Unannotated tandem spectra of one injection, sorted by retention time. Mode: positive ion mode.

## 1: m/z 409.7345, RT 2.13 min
DOMINANT (above 70% of base peak):
129.1015 262.1398
MAJOR (30-70%):
173.1284 187.1066 197.1653 244.1288 294.1425 338.1680 365.1786 377.1635
MINOR (10-30%):
110.0722 127.0850 136.0782 147.1120 155.0819 201.1212 209.0921 214.1913 215.1388 224.1716 226.1139 227.1164 229.0242 233.1280 245.1136 254.1583 263.1479 273.0135 311.1834 339.1700 366.1834 368.2096 408.1779
TRACE (below 10%):
171.0794 197.0911 359.1578

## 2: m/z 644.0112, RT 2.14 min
DOMINANT (above 70% of base peak):
486.2188
MAJOR (30-70%):
171.0763 175.1160 187.1063 203.0996 244.1230 373.1710 457.2072 644.0070
MINOR (10-30%):
127.0842 129.1013 143.0818 155.0817 173.0891 199.1065 226.1114 227.1023 231.1246 244.1636 260.1281 284.1200 300.1180 327.1660 330.1127 374.1752 391.1444 414.1991 487.2162 488.2151 489.1958 543.2449 580.3046 642.3087
TRACE (below 10%):
130.0483 189.0902 439.2090

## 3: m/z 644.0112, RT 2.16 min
DOMINANT (above 70% of base peak):
244.1640 486.2184
MAJOR (30-70%):
171.0765 175.1169 330.1141 373.1709 457.2012 580.3053 644.0084
MINOR (10-30%):
110.0719 127.0861 129.1008 143.1179 155.0810 186.1239 187.1055 203.1019 213.0857 226.1516 231.1265 244.1293 269.1265 284.1236 284.1566 300.1184 344.1535 355.1638 414.1976 440.2205 458.2080 474.2267 487.2194 488.2062 543.2360 581.3093 642.3044

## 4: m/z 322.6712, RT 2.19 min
DOMINANT (above 70% of base peak):
143.1160 175.1171
MAJOR (30-70%):
143.0821 158.0927 171.0738 173.1259
MINOR (10-30%):
102.0579 110.0711 115.0854 116.0718 129.1003 130.0999 141.0661 155.0795 157.1070 159.0746 187.0701 226.1173 227.1061 231.1213 244.1636 269.1225 287.1351 300.1169 304.1649
TRACE (below 10%):
120.0770 127.0849 144.1199 147.1097 174.1247 176.1175 238.1168 249.1358 251.1154 254.1644 271.1414

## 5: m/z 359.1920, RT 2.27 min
DOMINANT (above 70% of base peak):
189.0863
MINOR (10-30%):
129.1007 143.1158
TRACE (below 10%):
136.0756 141.1019 155.0799 171.0751 190.0896 211.1068 215.1404

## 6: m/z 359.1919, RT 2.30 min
DOMINANT (above 70% of base peak):
189.0862
MINOR (10-30%):
143.1172 183.1486
TRACE (below 10%):
110.0719 129.1018 141.1007 175.1191 190.0887

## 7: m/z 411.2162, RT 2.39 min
DOMINANT (above 70% of base peak):
187.1065
MINOR (10-30%):
127.0869 155.0822 233.1316 311.1808 368.2030
TRACE (below 10%):
139.0862 143.0816 171.0753 188.1102 219.1341 228.1352 244.1282 283.1838 294.1558 323.1846 340.2062 351.1788 357.1758 380.2105

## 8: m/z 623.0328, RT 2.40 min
DOMINANT (above 70% of base peak):
540.0056 623.0312
MAJOR (30-70%):
477.9884 558.0161
MINOR (10-30%):
331.9546 393.9699 413.9777 415.9727 455.9868 475.9933 541.0062
TRACE (below 10%):
125.9912 289.9435 290.9267 351.9595 353.9561 373.9644 457.9815 478.9875 559.0193

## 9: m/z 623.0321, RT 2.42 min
DOMINANT (above 70% of base peak):
540.0051 623.0323
MAJOR (30-70%):
477.9894 558.0184
MINOR (10-30%):
331.9542 393.9685 413.9742 415.9725 455.9856 475.9942 541.0103
TRACE (below 10%):
287.9480 289.9449 291.9375 329.9603 351.9578 391.9744 395.9645 457.9814 478.9877 559.0204

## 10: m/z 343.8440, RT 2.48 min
DOMINANT (above 70% of base peak):
110.0708 244.1652
MAJOR (30-70%):
129.1012 217.1327
MINOR (10-30%):
120.0793 130.0853 147.1122 226.1543 240.1265 248.1493 266.1594 288.1501 341.1827
TRACE (below 10%):
111.0739 115.0866 155.0912 167.0817 175.1053 181.0974 183.1494 184.1074 185.1643 195.0746 198.1050 213.0854 226.1268 227.1393 231.1213 245.1273 245.1669 249.1346 268.1291 274.1536 295.1764 313.1848 320.1549

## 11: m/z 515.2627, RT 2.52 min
DOMINANT (above 70% of base peak):
110.0709 244.1651
MAJOR (30-70%):
129.1007 266.1614
MINOR (10-30%):
147.1131 226.1543 244.1286 245.1279 245.1698 248.1463 277.0849 377.1898 379.6870 395.2040 488.2884 515.2660
TRACE (below 10%):
111.0729 130.0857 155.0910 171.0767 187.1119 217.1328 227.1373 231.1210 240.1282 267.1613 268.1292 288.1500 341.1749 347.6874 368.2068 391.2320 478.2413 483.2682 483.7598 513.3056

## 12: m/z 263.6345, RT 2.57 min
DOMINANT (above 70% of base peak):
110.0710 227.1129
MINOR (10-30%):
143.1166 166.0588 209.1038
TRACE (below 10%):
111.0754 141.0651 156.0756 157.1362 181.1066 228.1154 234.1235 244.1633 251.1483

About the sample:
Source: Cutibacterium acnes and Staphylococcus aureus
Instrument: maXis
This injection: medium: BHI liquid medium; treatment: coculture; method: C18 reversed phase, ESI positive, maXis Q-TOF; material: culture supernatant XAD16 extract; setting: anaerobic culture; strain: KPA171202 and JE2
Project: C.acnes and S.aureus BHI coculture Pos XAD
